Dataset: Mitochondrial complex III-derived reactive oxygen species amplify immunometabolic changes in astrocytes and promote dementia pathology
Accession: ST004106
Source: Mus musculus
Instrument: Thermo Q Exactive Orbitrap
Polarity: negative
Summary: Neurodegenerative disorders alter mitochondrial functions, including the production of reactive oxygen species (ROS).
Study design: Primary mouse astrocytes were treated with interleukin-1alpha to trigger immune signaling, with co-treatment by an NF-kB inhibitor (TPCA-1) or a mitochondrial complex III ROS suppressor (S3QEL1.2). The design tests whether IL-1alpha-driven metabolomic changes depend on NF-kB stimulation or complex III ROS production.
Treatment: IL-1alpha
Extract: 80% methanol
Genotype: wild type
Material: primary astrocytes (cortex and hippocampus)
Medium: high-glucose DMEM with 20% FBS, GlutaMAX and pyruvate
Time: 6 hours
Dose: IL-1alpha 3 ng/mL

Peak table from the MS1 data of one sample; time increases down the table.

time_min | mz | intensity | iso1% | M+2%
2.66 | 271.984 | 2.8e4 | - | -
2.68 | 524.298 | 3.6e4 | - | -
2.70 | 215.165 | 1.2e5 | - | -
2.70 | 522.283 | 4.5e4 | - | -
2.70 | 187.040 | 2.6e4 | - | -
2.72 | 173.118 | 5.7e4 | - | -
2.72 | 597.304 | 3.0e4 | - | -
2.74 | 211.097 | 1.7e5 | 13 | -
2.74 | 182.988 | 4.7e4 | - | -
2.74 | 239.032 | 4.3e4 | - | -
2.74 | 121.040 | 2.8e4 | - | -
2.77 | 315.174 | 2.7e4 | - | -
2.79 | 221.118 | 2.6e4 | - | -
2.81 | 351.033 | 1.2e5 | 23 | -
2.81 | 226.018 | 8.6e4 | - | -
2.81 | 227.129 | 2.7e4 | - | -
2.83 | 281.059 | 1.1e5 | 28 | -
2.83 | 571.288 | 2.5e4 | - | -
2.87 | 168.103 | 7.1e4 | - | -
2.87 | 353.233 | 2.4e4 | - | -
2.90 | 201.149 | 1.0e5 | - | -
2.90 | 185.118 | 9.5e4 | - | -
2.90 | 278.152 | 3.9e4 | - | -
2.90 | 329.169 | 3.5e4 | 44 | -
2.92 | 171.102 | 2.1e5 | 9 | -
2.92 | 159.102 | 1.9e5 | - | -
2.92 | 301.157 | 6.1e4 | - | -
2.92 | 245.139 | 5.9e4 | - | -
2.92 | 203.002 | 4.9e4 | - | -
2.92 | 213.113 | 3.6e4 | - | -
2.92 | 255.630 | 3.5e4 | - | -
2.92 | 229.144 | 3.3e4 | - | -
2.92 | 101.035 | 3.0e4 | - | -
2.94 | 448.306 | 3.4e5 | 31 | 5
2.94 | 175.097 | 3.0e5 | - | -
2.94 | 188.038 | 1.2e5 | - | -
2.94 | 145.087 | 8.3e4 | - | -
2.94 | 347.243 | 3.1e4 | - | -
2.94 | 197.082 | 2.8e4 | - | -
2.94 | 238.127 | 2.5e4 | - | -
2.96 | 159.015 | 9.1e4 | - | -
2.96 | 117.004 | 3.8e4 | - | -
2.96 | 121.041 | 2.6e4 | - | -
2.98 | 228.160 | 5.1e4 | - | -
2.98 | 114.936 | 3.9e4 | - | -
2.98 | 272.124 | 3.2e4 | - | -
3.03 | 173.104 | 2.4e4 | - | -
3.05 | 209.949 | 1.6e5 | - | -
3.05 | 514.283 | 4.2e4 | - | -
3.05 | 285.126 | 2.4e4 | - | -
3.07 | 211.010 | 8.8e4 | - | -
3.07 | 121.041 | 2.5e4 | - | -
3.09 | 239.997 | 4.4e4 | - | -
3.11 | 112.981 | 1.1e5 | - | -
3.14 | 122.025 | 3.1e5 | - | -
3.16 | 182.045 | 2.4e5 | 9 | -
3.16 | 197.963 | 2.1e5 | - | -
3.16 | 167.836 | 4.7e4 | - | -
3.16 | 164.043 | 2.5e4 | - | -
3.18 | 172.991 | 2.8e5 | 7 | 44
3.18 | 226.978 | 1.7e5 | - | -
3.18 | 248.960 | 6.8e4 | - | -
3.18 | 101.981 | 5.6e4 | - | -
3.18 | 152.978 | 3.7e4 | - | -
3.18 | 103.976 | 3.2e4 | - | -
3.18 | 74.962 | 2.8e4 | - | -
3.20 | 194.988 | 1.3e5 | - | -
3.20 | 170.944 | 8.7e4 | - | -
3.22 | 169.834 | 4.1e4 | - | -
3.24 | 165.979 | 7.7e4 | - | -
3.33 | 163.040 | 2.5e5 | - | -
3.37 | 183.102 | 1.2e5 | - | -
3.39 | 116.907 | 9.3e4 | - | -
3.39 | 114.936 | 4.2e4 | - | -
3.39 | 162.894 | 3.6e4 | - | -
3.41 | 118.904 | 9.9e4 | - | -
3.41 | 160.897 | 4.0e4 | - | -
3.41 | 120.901 | 3.0e4 | - | -
3.43 | 115.076 | 2.7e5 | 7 | -
3.45 | 121.041 | 7.0e4 | - | -
3.45 | 94.925 | 6.0e4 | - | -
3.45 | 100.985 | 5.5e4 | - | -
3.54 | 119.947 | 2.7e5 | - | -
3.56 | 277.059 | 1.7e5 | 12 | -
3.56 | 159.030 | 1.1e5 | - | -
3.58 | 301.104 | 6.7e4 | - | -
3.58 | 304.078 | 4.6e4 | - | -
3.58 | 114.936 | 3.7e4 | - | -
3.61 | 241.083 | 1.1e5 | - | -
3.63 | 149.060 | 7.6e4 | - | -
3.63 | 279.056 | 6.0e4 | - | -
3.65 | 105.019 | 6.5e4 | - | -
3.69 | 121.944 | 9.5e4 | - | -
3.72 | 100.946 | 1.7e5 | - | -
3.72 | 165.078 | 2.9e4 | - | -
3.72 | 160.907 | 2.5e4 | - | -
3.76 | 156.965 | 3.3e4 | - | -
3.78 | 105.019 | 6.2e4 | - | -
3.81 | 222.936 | 3.9e4 | - | -
3.83 | 188.986 | 1.6e5 | - | -
3.96 | 236.092 | 4.5e4 | - | -
3.98 | 159.066 | 1.3e5 | - | -
4.05 | 202.108 | 8.8e4 | - | -
4.05 | 281.124 | 3.0e4 | - | -
4.07 | 204.970 | 6.1e4 | - | -
4.07 | 114.936 | 4.5e4 | - | -
4.11 | 92.928 | 8.3e4 | - | -
4.16 | 206.082 | 1.8e5 | 12 | -
4.16 | 206.040 | 4.7e4 | - | -
4.16 | 114.936 | 4.3e4 | - | -
4.18 | 204.043 | 1.4e5 | - | -
4.18 | 131.071 | 1.0e5 | - | -
4.18 | 147.012 | 8.7e4 | - | -
4.20 | 150.056 | 1.3e5 | - | -
4.20 | 138.056 | 4.0e4 | - | -
4.20 | 250.069 | 2.6e4 | - | -
4.29 | 165.055 | 8.7e4 | - | -
4.29 | 105.019 | 6.3e4 | - | -
4.31 | 166.051 | 5.2e4 | - | -
4.33 | 169.087 | 9.3e4 | - | -
4.35 | 217.108 | 6.7e4 | - | -
4.40 | 105.019 | 7.4e4 | - | -
4.40 | 173.118 | 5.0e4 | - | -
4.42 | 352.040 | 2.5e4 | - | -
4.44 | 371.059 | 2.6e5 | 21 | -
4.44 | 495.060 | 6.5e4 | 34 | -
4.44 | 372.156 | 5.7e4 | - | -
4.44 | 391.005 | 4.4e4 | - | -
4.46 | 375.030 | 2.1e5 | 22 | -
4.46 | 411.007 | 1.6e5 | 25 | 37
4.46 | 457.033 | 1.1e5 | 27 | -
4.46 | 447.078 | 7.1e4 | 28 | 38
4.46 | 432.989 | 4.0e4 | - | -
4.46 | 88.264 | 3.7e4 | - | -
4.46 | 473.007 | 3.2e4 | - | -
4.46 | 765.157 | 2.6e4 | - | -
4.46 | 599.044 | 2.5e4 | - | -
4.48 | 435.051 | 1.4e5 | 27 | -
4.48 | 438.026 | 7.3e4 | 22 | -
4.48 | 729.087 | 6.2e4 | 40 | -
4.48 | 517.042 | 6.0e4 | 37 | 21
4.48 | 168.836 | 3.8e4 | - | -
4.48 | 168.999 | 3.0e4 | - | -
4.50 | 160.907 | 3.0e4 | - | -
4.57 | 116.043 | 3.0e4 | - | -
4.59 | 263.044 | 2.2e5 | 10 | 30
4.59 | 290.063 | 8.4e4 | - | -
4.59 | 170.833 | 5.9e4 | - | -
4.61 | 227.067 | 1.8e5 | 12 | -
4.61 | 287.088 | 7.3e4 | - | -
4.74 | 114.936 | 3.5e4 | - | -
4.74 | 255.992 | 2.7e4 | - | -
4.79 | 241.018 | 5.4e4 | - | -
4.86 | 158.082 | 2.2e5 | 7 | -
4.86 | 281.010 | 2.9e4 | - | -
4.88 | 220.065 | 3.5e4 | - | -
4.88 | 141.011 | 2.6e4 | - | -
4.88 | 259.015 | 2.4e4 | - | -
4.90 | 464.301 | 3.1e4 | - | -
4.94 | 105.019 | 6.8e4 | - | -
4.94 | 128.018 | 4.1e4 | - | -
4.94 | 323.021 | 3.5e4 | - | -
4.97 | 157.050 | 8.5e4 | - | -
4.97 | 246.981 | 6.4e4 | - | -
4.97 | 201.034 | 2.5e4 | - | -
4.99 | 114.936 | 3.8e4 | - | -
5.08 | 114.936 | 3.3e4 | - | -
5.10 | 201.034 | 2.9e4 | - | -
5.12 | 204.000 | 1.8e5 | - | -
5.12 | 206.974 | 1.0e5 | - | -
5.12 | 286.003 | 8.8e4 | - | -
5.12 | 132.057 | 4.6e4 | - | -
5.12 | 148.970 | 3.6e4 | - | -
5.12 | 205.997 | 3.5e4 | - | -
5.12 | 121.052 | 3.5e4 | - | -
5.12 | 148.051 | 3.3e4 | - | -
5.12 | 169.991 | 3.3e4 | - | -
5.12 | 288.977 | 3.2e4 | - | -
5.12 | 122.036 | 3.0e4 | - | -
5.12 | 179.955 | 2.8e4 | - | -
5.12 | 162.940 | 2.8e4 | - | -
5.12 | 141.012 | 2.6e4 | - | -
5.14 | 188.093 | 5.1e4 | - | -
5.16 | 149.027 | 3.4e4 | - | -
5.19 | 141.023 | 2.6e4 | - | -
5.21 | 105.019 | 7.2e4 | - | -
5.23 | 190.054 | 3.4e5 | - | -
5.23 | 201.016 | 2.9e4 | - | -
5.25 | 249.063 | 1.1e5 | 12 | -
5.27 | 122.033 | 4.1e4 | - | -
5.30 | 134.061 | 4.4e4 | - | -
5.30 | 200.033 | 2.8e4 | - | -
5.32 | 263.028 | 5.0e4 | - | -
5.32 | 260.054 | 4.9e4 | - | -
5.32 | 236.009 | 4.0e4 | - | -
5.32 | 114.936 | 3.5e4 | - | -
5.34 | 368.006 | 3.9e4 | - | -
5.34 | 107.036 | 2.6e4 | - | -
5.36 | 143.991 | 1.4e5 | - | -
5.38 | 141.011 | 2.8e4 | - | -
